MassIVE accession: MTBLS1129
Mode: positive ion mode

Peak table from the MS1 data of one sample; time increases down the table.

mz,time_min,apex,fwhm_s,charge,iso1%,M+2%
805.241,4.10,6.8e3,2,2,110,-
535.502,4.10,6.8e3,2,3,118,-
543.337,4.10,6.5e3,2,3,153,-
542.017,4.10,5.7e3,2,2,90,-
536.012,4.10,5.3e3,2,-,-,-
542.345,4.10,5.2e3,2,3,76,-
658.199,4.10,4.9e3,2,-,-,-
643.599,4.10,4.8e3,2,-,-,-
652.398,4.10,4.8e3,2,-,-,-
644.592,4.10,4.6e3,1,-,-,-
649.978,4.10,4.5e3,2,-,-,-
650.176,4.10,4.1e3,2,-,-,-
638.805,4.10,3.6e3,2,-,-,-
539.173,4.10,3.3e3,2,-,-,-
550.179,4.10,1.2e4,2,3,110,-
815.257,4.10,1.2e4,2,-,-,-
655.614,4.10,1.1e4,2,-,-,-
816.497,4.10,1.0e4,2,2,51,-
549.523,4.10,1.0e4,2,2,42,-
804.252,4.10,1.0e4,2,2,60,-
657.205,4.10,9.8e3,1,-,-,-
549.685,4.10,9.1e3,2,-,-,-
816.250,4.10,6.9e3,1,2,122,-
551.508,4.10,6.9e3,2,-,-,-
540.171,4.10,6.8e3,2,-,-,-
815.006,4.10,5.9e3,2,-,-,-
805.995,4.10,4.3e3,2,-,-,-
652.607,4.10,4.1e3,1,-,-,-
541.163,4.10,4.1e3,1,-,-,-
660.985,4.10,3.8e3,1,-,-,-
550.843,4.10,3.6e3,1,-,-,-
649.775,4.10,3.0e3,2,-,-,-
660.784,4.10,2.6e3,1,-,-,-
249.918,4.10,2.5e3,4,-,-,-
557.028,4.11,1.2e4,2,-,-,-
664.417,4.11,1.2e4,2,-,-,-
556.855,4.11,1.2e4,2,3,68,-
666.014,4.11,1.2e4,2,-,-,-
656.215,4.11,1.1e4,2,-,-,-
826.512,4.11,1.1e4,2,-,-,-
826.265,4.11,1.0e4,2,-,-,-
558.016,4.11,1.0e4,2,-,-,-
272.933,4.11,9.5e3,21,-,-,-
551.002,4.11,9.1e3,2,3,102,-
559.169,4.11,8.9e3,2,3,67,-
554.847,4.11,7.1e3,1,-,-,-
547.507,4.11,6.8e3,2,-,-,-
827.253,4.11,6.7e3,2,2,131,-
555.669,4.11,6.4e3,2,-,-,-
559.338,4.11,6.0e3,2,3,92,-
552.160,4.11,6.0e3,1,-,-,-
546.681,4.11,5.7e3,2,-,-,-
547.337,4.11,5.4e3,2,3,141,-
549.348,4.11,5.2e3,2,-,-,-
560.675,4.11,5.1e3,2,2,103,-
658.783,4.11,5.0e3,2,-,-,-
666.210,4.11,4.3e3,2,-,-,-
653.599,4.11,4.2e3,1,-,-,-
658.982,4.11,3.9e3,2,-,-,-
662.385,4.11,3.3e3,2,-,-,-
553.172,4.11,3.3e3,1,-,-,-
647.605,4.11,3.3e3,2,-,-,-
548.329,4.11,3.0e3,2,-,-,-
669.588,4.11,2.4e3,1,-,-,-
558.506,4.12,1.4e4,2,3,52,-
666.805,4.12,1.2e4,2,-,-,-
558.342,4.12,1.2e4,2,3,109,-
666.604,4.12,1.2e4,2,-,-,-
675.406,4.12,1.2e4,2,-,-,-
675.608,4.12,1.1e4,2,-,-,-
837.270,4.12,9.6e3,2,2,60,-
827.501,4.12,8.9e3,2,2,65,-
666.404,4.12,8.7e3,2,-,-,-
556.689,4.12,7.0e3,2,-,-,-
564.686,4.12,5.9e3,2,-,-,-
667.007,4.12,5.9e3,2,-,-,-
562.012,4.12,5.9e3,2,-,-,-
555.010,4.12,5.7e3,1,-,-,-
562.527,4.12,5.4e3,2,-,-,-
826.010,4.12,5.2e3,2,-,-,-
837.020,4.12,5.2e3,2,-,-,-
555.175,4.12,5.0e3,2,-,-,-
675.018,4.12,5.0e3,2,-,-,-
839.746,4.12,4.9e3,2,-,-,-
667.586,4.12,4.9e3,2,-,-,-
667.387,4.12,4.7e3,2,-,-,-
671.010,4.12,4.3e3,1,-,-,-
667.789,4.12,4.1e3,1,-,-,-
568.327,4.12,2.9e3,1,-,-,-
829.241,4.12,2.8e3,1,-,-,-
564.851,4.12,1.4e4,2,3,144,-
673.830,4.12,1.1e4,2,-,-,-
566.183,4.12,1.1e4,2,-,-,-
564.031,4.12,1.0e4,2,2,106,-
566.671,4.12,1.0e4,2,-,-,-
674.817,4.12,9.9e3,2,-,-,-
673.224,4.12,9.6e3,2,-,-,-
837.519,4.12,9.0e3,2,-,-,-
838.763,4.12,8.9e3,2,-,-,-
838.517,4.12,8.9e3,2,2,69,-
561.528,4.12,7.7e3,1,-,-,-
565.530,4.12,6.1e3,2,-,-,-
563.177,4.12,5.7e3,2,-,-,-
568.532,4.12,5.4e3,1,-,-,-
676.393,4.12,5.0e3,2,-,-,-
840.000,4.12,4.3e3,1,-,-,-
676.591,4.12,3.8e3,1,-,-,-
682.827,4.12,3.8e3,2,-,-,-
560.169,4.12,3.7e3,2,-,-,-
578.868,4.13,1.2e4,2,3,82,-
684.215,4.13,1.2e4,2,-,-,-
848.275,4.13,1.1e4,2,2,59,-
683.623,4.13,1.0e4,2,-,-,-
682.030,4.13,9.0e3,2,-,-,-
573.520,4.13,8.9e3,2,-,-,-
569.518,4.13,8.7e3,3,-,-,-
682.633,4.13,8.6e3,2,-,-,-
849.765,4.13,8.5e3,2,-,-,-
571.865,4.13,8.5e3,2,-,-,-
568.686,4.13,7.6e3,3,-,-,-
571.364,4.13,7.4e3,1,-,-,-
573.844,4.13,6.2e3,1,-,-,-
848.024,4.13,5.8e3,2,2,148,-
685.397,4.13,4.7e3,1,-,-,-
569.174,4.13,4.2e3,2,-,-,-
582.688,4.13,4.0e3,2,-,-,-
580.353,4.13,1.3e4,2,3,137,-
693.017,4.13,1.1e4,2,-,-,-
578.698,4.13,1.1e4,2,2,92,-
859.284,4.13,1.0e4,2,2,60,-
296.116,4.13,1.0e4,2,-,-,-
859.535,4.13,1.0e4,2,-,-,-
692.426,4.13,9.7e3,2,-,-,-
860.522,4.13,9.2e3,2,2,72,-
690.832,4.13,8.7e3,2,-,-,-
581.349,4.13,8.7e3,2,3,60,-
692.821,4.13,8.6e3,2,-,-,-
691.435,4.13,8.6e3,2,-,-,-
577.025,4.13,7.4e3,2,-,-,-
576.037,4.13,7.1e3,2,-,-,-
860.275,4.13,6.4e3,2,2,118,-
577.189,4.13,6.3e3,2,-,-,-
859.033,4.13,5.6e3,2,1,53,-
582.334,4.13,4.7e3,2,-,-,-
590.194,4.13,4.2e3,1,-,-,-
591.839,4.13,4.2e3,2,-,-,-
694.203,4.13,3.6e3,2,-,-,-
693.803,4.13,3.4e3,1,-,-,-
584.835,4.13,3.3e3,1,-,-,-
700.038,4.14,1.3e4,1,-,-,-
700.634,4.14,1.3e4,2,1,61,-
691.232,4.14,1.2e4,2,-,-,-
586.043,4.14,1.1e4,2,3,116,-
584.193,4.14,1.1e4,3,1,48,-
588.687,4.14,1.1e4,2,-,-,-
870.542,4.14,9.6e3,2,-,-,-
870.291,4.14,9.5e3,2,-,-,-
700.241,4.14,8.3e3,2,-,-,-
710.036,4.14,8.2e3,2,1,66,-
699.640,4.14,8.0e3,2,-,-,-
871.781,4.14,7.7e3,2,-,-,-
709.052,4.14,7.6e3,2,-,-,-
299.109,4.14,7.5e3,2,-,-,-
583.542,4.14,7.0e3,1,-,-,-
584.024,4.14,6.3e3,2,-,-,-
583.362,4.14,5.6e3,1,-,-,-
591.047,4.14,5.3e3,2,-,-,-
583.192,4.14,5.2e3,2,-,-,-
872.033,4.14,5.0e3,2,-,-,-
870.035,4.14,5.0e3,2,-,-,-
591.190,4.14,5.0e3,2,-,-,-
697.413,4.14,4.7e3,1,-,-,-
596.346,4.14,4.4e3,1,-,-,-
694.001,4.14,4.3e3,2,-,-,-
703.008,4.14,4.0e3,1,-,-,-
702.611,4.14,3.8e3,1,-,-,-
599.344,4.14,3.8e3,2,-,-,-
589.840,4.14,3.7e3,1,-,-,-
705.009,4.14,3.5e3,1,-,-,-
590.550,4.14,3.4e3,2,-,-,-
595.030,4.14,1.3e4,2,3,132,-
709.438,4.14,1.2e4,2,-,-,-
710.634,4.14,1.1e4,2,-,-,-
882.534,4.14,1.0e4,2,-,-,-
590.703,4.14,9.0e3,2,-,-,-
881.299,4.14,8.7e3,2,2,67,-
710.828,4.14,8.6e3,2,-,-,-
881.549,4.14,8.0e3,2,-,-,-
593.374,4.14,8.0e3,2,2,100,-
708.443,4.14,7.5e3,2,-,-,-
882.289,4.14,6.2e3,2,2,126,-
604.702,4.14,5.4e3,2,2,92,-
883.039,4.14,5.4e3,2,-,-,-
709.246,4.14,4.6e3,1,-,-,-
592.188,4.14,3.9e3,1,-,-,-
597.690,4.14,3.8e3,1,-,-,-
708.651,4.15,1.4e4,2,-,-,-
717.450,4.15,1.3e4,2,-,-,-
717.655,4.15,1.3e4,2,-,-,-
596.189,4.15,1.0e4,2,1,43,-
719.433,4.15,9.8e3,2,-,-,-
603.200,4.15,9.1e3,2,1,61,55
603.362,4.15,8.9e3,1,-,-,-
892.304,4.15,8.3e3,2,-,-,-
892.556,4.15,8.2e3,2,-,-,-
718.842,4.15,8.2e3,2,-,-,-
717.853,4.15,8.1e3,2,-,-,-
598.701,4.15,7.5e3,2,-,-,-
719.238,4.15,7.2e3,2,-,-,-
598.050,4.15,7.1e3,2,-,-,-
599.699,4.15,6.3e3,2,-,-,-
717.250,4.15,6.0e3,1,-,-,-
591.363,4.15,6.0e3,3,3,167,-
893.292,4.15,5.4e3,3,2,153,-
612.204,4.15,4.7e3,2,-,-,-
606.850,4.15,3.6e3,1,-,-,-
605.849,4.15,3.4e3,2,-,-,-
723.441,4.15,2.4e3,2,-,-,-
727.247,4.15,1.4e4,2,1,65,-
727.447,4.15,1.3e4,2,-,-,-
608.057,4.15,1.2e4,2,3,104,-
726.255,4.15,1.1e4,2,-,-,-
600.712,4.15,1.1e4,2,3,169,-
726.458,4.15,1.1e4,2,-,-,-
606.202,4.15,9.3e3,2,-,-,-
728.440,4.15,8.9e3,2,-,-,-
727.050,4.15,8.4e3,2,-,-,-
893.542,4.15,8.2e3,2,2,61,-
904.547,4.15,8.1e3,2,-,-,-
903.561,4.15,8.1e3,2,-,-,-
609.556,4.15,8.0e3,2,-,-,-
904.797,4.15,7.8e3,2,-,-,-
727.647,4.15,6.9e3,2,1,64,-
605.706,4.15,6.6e3,1,-,-,-
726.052,4.15,6.2e3,2,-,-,-
613.356,4.15,6.0e3,1,-,-,-
728.042,4.15,5.7e3,2,-,-,-
903.810,4.15,5.4e3,2,-,-,-
606.554,4.15,5.3e3,2,-,-,-
525.322,4.15,4.5e3,2,-,-,-
614.355,4.15,4.4e3,1,-,-,-
257.979,4.15,4.0e3,5,-,-,-
621.358,4.15,3.8e3,2,-,-,-
720.619,4.15,3.5e3,1,-,-,-
611.351,4.15,3.2e3,1,-,-,-
241.976,4.15,2.3e3,3,-,-,-
608.879,4.16,1.3e4,2,-,-,-
736.252,4.16,1.2e4,2,-,-,-
617.041,4.16,1.2e4,2,3,145,-
736.054,4.16,1.2e4,2,-,-,-
735.265,4.16,1.0e4,1,-,-,-
610.703,4.16,9.6e3,2,-,-,-
613.710,4.16,7.9e3,2,-,-,-
737.044,4.16,7.8e3,2,-,-,-
735.853,4.16,7.6e3,2,-,-,-
608.714,4.16,7.5e3,2,-,-,-
915.555,4.16,7.0e3,2,2,63,-
736.452,4.16,6.9e3,2,-,-,-
615.387,4.16,6.9e3,1,-,-,-
616.886,4.16,6.5e3,2,-,-,-
627.543,4.16,6.2e3,3,-,-,-
914.570,4.16,6.1e3,2,-,-,-
735.465,4.16,5.9e3,2,-,-,-
734.864,4.16,5.8e3,1,-,-,-
620.705,4.16,5.6e3,2,-,-,-
610.533,4.16,5.6e3,2,-,-,-
531.607,4.16,5.4e3,2,-,-,-
620.359,4.16,5.2e3,2,-,-,-
914.816,4.16,5.2e3,2,-,-,-
613.211,4.16,4.9e3,2,3,154,-
915.305,4.16,4.4e3,2,2,176,-
618.358,4.16,3.4e3,2,-,-,-
623.554,4.16,1.4e4,2,3,151,-
623.237,4.16,1.1e4,2,-,-,-
624.382,4.16,1.1e4,2,3,147,-
745.058,4.16,1.1e4,2,-,-,-
744.859,4.16,1.0e4,2,-,-,-
624.882,4.16,9.2e3,2,-,-,-
735.060,4.16,9.1e3,2,-,-,-
744.069,4.16,9.0e3,2,-,-,-
616.063,4.16,8.9e3,2,-,-,-
743.864,4.16,8.7e3,2,-,-,-
620.216,4.16,8.4e3,2,-,-,-
622.726,4.16,8.3e3,2,-,-,-
745.262,4.16,8.1e3,2,-,-,-
744.662,4.16,8.0e3,2,-,-,-
618.038,4.16,7.4e3,2,-,-,-
745.853,4.16,7.1e3,2,-,-,-
925.572,4.16,6.8e3,2,-,-,-
744.269,4.16,6.7e3,1,-,-,-
754.059,4.16,6.4e3,2,-,-,-
621.215,4.16,6.0e3,2,-,-,-
621.707,4.16,5.2e3,2,-,-,-
617.874,4.16,5.0e3,2,-,-,-
736.846,4.16,4.8e3,1,-,-,-
926.311,4.16,4.8e3,2,-,-,-
745.654,4.16,4.5e3,1,-,-,-
538.045,4.16,4.4e3,2,-,-,-
746.839,4.16,3.6e3,1,-,-,-
531.194,4.16,2.8e3,1,-,-,-
632.055,4.17,1.3e4,2,-,-,-
630.892,4.17,1.0e4,2,2,97,-
753.667,4.17,1.0e4,2,-,-,-
752.869,4.17,8.5e3,2,-,-,-
632.712,4.17,8.0e3,2,1,36,-
628.220,4.17,7.4e3,2,-,-,-
630.071,4.17,7.3e3,2,3,160,-
375.232,4.17,7.3e3,3,-,-,-
754.858,4.17,6.8e3,2,-,-,-
936.576,4.17,6.2e3,2,1,93,-
543.483,4.17,5.9e3,2,-,-,-
937.819,4.17,5.7e3,2,-,-,-
544.333,4.17,5.3e3,1,-,-,-
632.880,4.17,5.1e3,2,-,-,-
543.628,4.17,5.1e3,2,-,-,-
634.893,4.17,4.8e3,2,-,-,-
543.771,4.17,4.6e3,1,-,-,-
544.477,4.17,4.0e3,1,-,-,-
938.070,4.17,3.6e3,1,-,-,-
635.866,4.17,3.0e3,1,-,-,-
740.461,4.17,2.8e3,2,-,-,-
631.883,4.17,1.3e4,2,3,71,-
639.224,4.17,1.3e4,2,3,58,-
637.741,4.17,1.2e4,2,-,-,-
637.576,4.17,1.2e4,2,2,41,-
638.229,4.17,1.1e4,2,3,122,-
753.862,4.17,8.4e3,2,-,-,-
550.483,4.17,8.3e3,2,-,-,-
762.467,4.17,7.8e3,2,-,-,-
762.670,4.17,7.7e3,2,1,62,-
549.772,4.17,7.4e3,2,-,-,-
639.056,4.17,7.4e3,2,3,144,-
549.921,4.17,7.3e3,2,-,-,-
762.869,4.17,6.2e3,2,-,-,-
948.578,4.17,6.1e3,2,-,-,-
634.724,4.17,5.9e3,2,-,-,-
936.333,4.17,5.8e3,2,-,-,-
640.050,4.17,5.7e3,1,-,-,-
549.626,4.17,5.7e3,1,-,-,-
948.826,4.17,5.7e3,2,-,-,-
544.193,4.17,5.3e3,2,-,-,-
763.461,4.17,5.2e3,2,-,-,-
947.333,4.17,5.2e3,2,2,75,-
555.927,4.17,5.1e3,2,-,-,-
761.878,4.17,5.1e3,2,-,-,-
762.268,4.17,5.0e3,2,-,-,-
958.593,4.17,4.8e3,2,-,-,-
642.227,4.17,4.7e3,2,2,88,-
635.385,4.17,4.6e3,2,3,128,-
635.557,4.17,4.5e3,1,-,-,-
550.335,4.17,4.5e3,1,-,-,-
959.831,4.17,4.0e3,2,-,-,-
544.901,4.17,3.8e3,2,-,-,-
642.079,4.17,3.8e3,2,-,-,-
635.075,4.17,3.6e3,1,-,-,-
649.731,4.17,3.5e3,2,2,126,-
645.079,4.18,1.1e4,2,-,-,-
653.075,4.18,1.1e4,2,3,75,-
646.725,4.18,1.1e4,2,-,-,-
644.908,4.18,8.4e3,2,3,99,-
645.567,4.18,8.2e3,2,3,156,-
556.775,4.18,8.0e3,2,-,-,-
652.246,4.18,8.0e3,2,3,87,-
556.060,4.18,7.6e3,1,-,-,-
556.912,4.18,7.2e3,2,-,-,-
556.207,4.18,7.2e3,1,-,-,-
771.275,4.18,7.1e3,2,-,-,-
646.899,4.18,6.8e3,2,-,-,-
752.678,4.18,6.3e3,2,-,-,-
562.918,4.18,5.8e3,2,-,-,-
770.485,4.18,5.7e3,2,-,-,-
562.635,4.18,5.7e3,2,-,-,-
770.282,4.18,5.4e3,1,-,-,-
556.631,4.18,5.3e3,2,-,-,-
557.618,4.18,5.2e3,2,-,-,-
644.740,4.18,5.0e3,1,-,-,-
771.077,4.18,4.8e3,3,-,-,-
557.056,4.18,4.7e3,2,-,-,-
562.780,4.18,4.5e3,2,-,-,-
969.599,4.18,4.4e3,1,-,-,-
553.628,4.18,4.3e3,2,-,-,-
770.681,4.18,4.2e3,1,-,-,-
563.489,4.18,4.1e3,2,-,-,-
959.580,4.18,4.0e3,1,-,-,-
556.345,4.18,3.9e3,2,-,-,-
653.899,4.18,9.1e3,2,3,71,-
659.755,4.18,8.5e3,2,3,63,-
661.238,4.18,8.4e3,2,-,-,-
563.062,4.18,8.1e3,1,-,-,-
652.905,4.18,7.4e3,2,3,154,-
562.498,4.18,7.4e3,2,-,-,-
567.935,4.18,6.8e3,2,-,-,-
562.352,4.18,6.6e3,2,-,-,-
780.277,4.18,6.5e3,2,-,-,-
568.932,4.18,6.3e3,2,-,-,-
779.287,4.18,5.5e3,2,-,-,-
654.730,4.18,5.5e3,2,-,-,-
780.080,4.18,4.9e3,2,-,-,-
570.057,4.18,4.8e3,2,-,-,-
652.744,4.18,4.7e3,2,-,-,-
